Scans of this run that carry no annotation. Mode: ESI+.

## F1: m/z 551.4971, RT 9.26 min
strong (>30%): 81.061 137.131 177.109 253.240 296.162 341.032 493.376

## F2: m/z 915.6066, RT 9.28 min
strong (>30%): 915.601
medium (5-30%): 645.343 673.364
weak (<5%): 211.145 300.253 321.933 347.091 405.132 483.272 646.354 646.385 647.366 674.365 911.577

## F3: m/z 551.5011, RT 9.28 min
strong (>30%): 97.103 551.498
medium (5-30%): 95.089 151.149 278.236 297.266

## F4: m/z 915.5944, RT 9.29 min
strong (>30%): 915.603
medium (5-30%): 645.355 673.367
weak (<5%): 195.000 199.005 202.038 300.265 321.942 327.289 646.349 674.388 675.366 745.500 843.208

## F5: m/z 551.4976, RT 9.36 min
strong (>30%): 551.505
medium (5-30%): 95.084 109.104 123.114 190.899 283.995 317.195 484.107 505.976 549.988
weak (<5%): 193.069

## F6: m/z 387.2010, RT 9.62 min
strong (>30%): 387.201
medium (5-30%): 219.101 281.151 327.142 327.844 385.328
weak (<5%): 385.235

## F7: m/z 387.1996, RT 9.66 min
strong (>30%): 385.257 387.200
medium (5-30%): 217.031 221.975 341.192

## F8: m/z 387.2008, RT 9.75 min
strong (>30%): 190.857 197.074 342.178 385.257
medium (5-30%): 169.083

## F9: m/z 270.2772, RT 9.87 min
strong (>30%): 270.279
medium (5-30%): 269.166 270.240
weak (<5%): 269.128

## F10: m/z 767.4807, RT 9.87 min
strong (>30%): 198.973 767.485
medium (5-30%): 253.208 315.226 317.238 452.217 497.225 596.681 679.189 693.452 700.738 705.447 764.477 764.803

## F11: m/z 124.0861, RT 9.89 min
strong (>30%): 124.086
weak (<5%): 107.060

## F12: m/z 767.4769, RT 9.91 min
strong (>30%): 198.976 226.949 362.926 430.913 498.902 767.480
medium (5-30%): 199.978 216.986 240.978 257.017 287.182 294.944 295.941 634.878

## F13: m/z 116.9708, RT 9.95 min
strong (>30%): 76.938 85.946 116.974
medium (5-30%): 92.949 99.948

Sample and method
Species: Staphylococcus aureus
Acquired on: maXis
Study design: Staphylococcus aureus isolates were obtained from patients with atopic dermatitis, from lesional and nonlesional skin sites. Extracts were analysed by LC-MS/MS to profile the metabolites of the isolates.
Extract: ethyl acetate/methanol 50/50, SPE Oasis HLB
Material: bacterial isolate extract
Clinical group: atopic dermatitis
Dataset: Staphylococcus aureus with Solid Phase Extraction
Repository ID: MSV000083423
